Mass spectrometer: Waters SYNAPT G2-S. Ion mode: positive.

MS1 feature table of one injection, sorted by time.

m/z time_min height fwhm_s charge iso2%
173.080 6.29 7.1e2 24 - -
100.112 6.29 3.6e2 12 - -
293.142 6.29 2.9e2 5 - -
587.287 6.29 2.7e2 6 - -
197.048 6.29 1.3e2 11 - -
288.922 6.29 1.3e2 22 - -
239.088 6.31 2.6e3 14 1 -
446.295 6.31 6.7e2 6 - -
268.911 6.31 3.9e2 53 - -
624.381 6.31 2.6e2 8 - -
451.251 6.32 1.4e3 5 - -
467.226 6.32 5.6e2 5 - -
465.230 6.32 3.3e2 5 - -
851.905 6.32 2.4e2 5 2 -
650.662 6.32 2.2e2 9 - -
107.950 6.32 2.1e2 46 - -
650.830 6.32 1.9e2 9 - -
119.049 6.32 1.7e2 26 - -
326.664 6.32 1.4e2 8 - -
415.253 6.32 1.3e2 17 - -
175.970 6.32 1.3e2 7 - -
255.062 6.32 1.3e2 11 - -
178.123 6.35 2.6e3 224 - -
146.961 6.35 5.9e2 59 - -
583.292 6.35 3.7e2 7 - -
780.592 6.35 2.0e2 9 - -
361.146 6.35 1.8e2 5 - -
231.120 6.35 1.1e2 7 - -
348.886 6.35 1.1e2 9 - -
371.226 6.35 9.7e1 9 - -
148.977 6.37 6.9e2 86 - -
689.338 6.37 2.6e2 6 - -
668.405 6.37 2.5e2 5 - -
781.192 6.37 2.0e2 5 - -
258.149 6.37 1.6e2 20 - -
162.099 6.37 1.4e2 7 - -
283.151 6.37 1.2e2 10 - -
132.976 6.37 1.0e2 9 - -
588.408 6.39 7.9e2 5 - -
673.359 6.39 6.1e2 7 1 -
348.175 6.39 4.9e2 7 - -
566.426 6.39 2.7e2 6 - -
196.133 6.39 1.8e2 10 - -
209.943 6.39 1.6e2 8 - -
318.164 6.40 2.2e3 5 2 -
608.384 6.40 1.9e3 5 1 -
629.313 6.40 1.5e3 5 1 -
591.356 6.40 1.1e3 5 1 -
636.415 6.40 9.4e2 5 1 -
271.151 6.40 6.8e2 7 - -
258.886 6.40 5.2e2 27 - -
315.156 6.40 3.3e2 5 - -
326.147 6.40 3.3e2 4 - -
336.863 6.40 2.0e2 21 - -
313.906 6.40 1.8e2 19 - -
141.071 6.40 1.4e2 5 - -
152.980 6.40 1.3e2 14 - -
187.003 6.42 2.9e2 7 - -
366.136 6.42 2.2e2 8 - -
192.138 6.42 1.5e2 8 - -
585.308 6.42 1.0e2 5 - -
348.237 6.44 3.9e2 8 - -
251.125 6.44 1.6e2 12 - -
347.203 6.44 1.5e2 7 - -
245.078 6.44 1.3e2 53 - -
134.039 6.44 1.2e2 14 - -
430.244 6.44 1.2e2 10 - -
236.027 6.44 1.0e2 11 - -
495.277 6.45 1.6e3 6 - -
490.322 6.45 9.9e2 6 - -
612.288 6.45 9.0e2 7 - -
615.481 6.45 7.8e2 5 - -
768.849 6.45 6.1e2 5 2 -
768.598 6.45 5.3e2 5 2 -
717.386 6.45 5.2e2 6 1 -
764.607 6.45 4.8e2 6 2 -
764.855 6.45 4.2e2 5 - -
158.190 6.45 3.2e2 6 - -
627.317 6.45 3.0e2 4 - -
140.951 6.45 2.4e2 32 - -
733.362 6.45 2.2e2 6 - -
751.369 6.45 2.1e2 11 - -
350.192 6.45 2.0e2 6 - -
609.091 6.45 1.8e2 5 - -
697.363 6.45 1.7e2 7 - -
287.147 6.45 1.2e2 8 - -
291.111 6.47 1.3e3 11 - -
615.280 6.47 1.1e3 5 - -
511.251 6.47 6.9e2 6 - -
612.086 6.47 6.5e2 6 - -
750.869 6.47 6.1e2 5 - -
615.080 6.47 5.4e2 5 - -
370.187 6.47 4.9e2 6 - -
612.489 6.47 4.7e2 6 - -
509.256 6.47 4.4e2 8 - -
611.883 6.47 3.9e2 7 - -
281.099 6.47 3.6e2 177 - -
761.116 6.47 3.3e2 6 - -
760.864 6.47 2.8e2 6 - -
1006.492 6.47 2.8e2 6 - -
933.471 6.47 2.5e2 6 - -
335.138 6.47 2.2e2 8 - -
504.299 6.47 2.0e2 9 - -
133.927 6.47 1.7e2 36 - -
214.170 6.47 1.7e2 10 - -
673.340 6.50 1.8e3 6 1 -
652.411 6.50 1.4e3 6 1 -
680.440 6.50 9.4e2 5 1 -
635.384 6.50 8.4e2 5 1 -
329.187 6.50 7.0e2 5 2 -
348.162 6.50 6.7e2 5 - -
227.126 6.50 5.0e2 18 - -
337.170 6.50 4.9e2 7 - -
190.944 6.50 3.1e2 30 - -
750.615 6.50 2.4e2 13 2 -
147.031 6.50 1.6e2 35 - -
112.052 6.50 1.2e2 11 - -
111.985 6.50 1.2e2 13 - -
192.941 6.52 4.1e2 66 - -
271.115 6.52 3.5e2 9 - -
290.076 6.52 2.4e2 31 - -
200.972 6.52 2.2e2 27 - -
275.889 6.52 1.8e2 39 - -
213.167 6.53 9.4e2 11 - -
392.200 6.53 6.6e2 5 2 -
245.114 6.53 6.2e2 12 - -
372.205 6.53 3.1e2 6 - -
777.387 6.53 2.6e2 5 - -
243.120 6.53 2.6e2 11 - -
477.334 6.53 2.3e2 6 - -
196.002 6.53 2.3e2 31 - -
542.171 6.53 2.2e2 23 - -
318.052 6.53 1.8e2 21 - -
127.979 6.55 2.2e2 24 - -
171.993 6.55 1.8e2 52 - -
539.303 6.57 2.3e3 4 1 -
717.366 6.57 1.5e3 5 1 -
696.437 6.57 1.4e3 5 1 -
351.200 6.57 1.3e3 5 2 -
370.177 6.57 1.3e3 4 2 -
534.347 6.57 1.2e3 5 - -
555.277 6.57 8.2e2 5 - -
359.182 6.57 8.0e2 4 2 -
340.208 6.57 6.5e2 5 - -
517.321 6.57 6.0e2 4 - -
724.467 6.57 5.2e2 5 1 -
679.409 6.57 5.2e2 4 - -
761.412 6.57 3.9e2 5 - -
562.377 6.57 3.1e2 4 - -
106.992 6.57 3.0e2 25 - -
1000.477 6.57 2.0e2 5 3 -
394.218 6.58 4.4e2 6 - -
553.280 6.58 3.9e2 6 - -
548.328 6.58 2.4e2 6 - -
413.194 6.58 2.1e2 6 - -
378.161 6.58 2.0e2 4 - -
503.308 6.58 1.8e2 18 - -
162.100 6.58 1.7e2 6 - -
213.888 6.58 1.6e2 13 - -
165.902 6.58 1.6e2 34 - -
195.912 6.60 7.5e2 54 - -
317.049 6.60 6.2e2 112 - -
179.126 6.60 5.3e2 30 - -
138.964 6.60 4.8e2 99 - -
245.137 6.60 4.5e2 8 - -
414.717 6.60 4.5e2 4 - -
285.131 6.60 3.8e2 9 - -
715.365 6.60 3.4e2 8 - -
369.181 6.60 2.8e2 5 - -
172.977 6.60 2.1e2 22 - -
503.302 6.60 1.6e2 10 - -
218.931 6.60 1.6e2 16 - -
745.418 6.62 2.6e3 5 1 -
373.212 6.62 1.5e3 6 2 -
362.221 6.62 1.3e3 5 - -
761.393 6.62 1.2e3 5 - -
381.198 6.62 1.0e3 6 2 -
740.462 6.62 8.6e2 5 - -
257.146 6.62 7.4e2 33 - -
768.492 6.62 4.9e2 5 - -
723.435 6.62 4.8e2 4 - -
149.045 6.62 3.2e2 7 - -
170.096 6.62 3.0e2 55 - -
267.157 6.62 2.9e2 14 - -
821.417 6.62 2.1e2 7 - -
583.329 6.65 2.4e3 5 1 -
578.373 6.65 1.3e3 6 1 -
122.019 6.65 8.7e2 142 - -
436.226 6.65 7.9e2 5 - -
303.159 6.65 6.1e2 5 - -
158.961 6.65 4.6e2 28 - -
299.111 6.65 4.0e2 6 - -
177.112 6.65 3.9e2 23 - -
433.749 6.65 3.7e2 5 - -
140.961 6.65 3.6e2 7 - -
332.243 6.65 3.6e2 9 - -
163.075 6.65 3.2e2 31 - -
219.898 6.65 3.2e2 48 - -
270.915 6.65 1.9e2 15 - -
217.956 6.65 1.7e2 63 - -
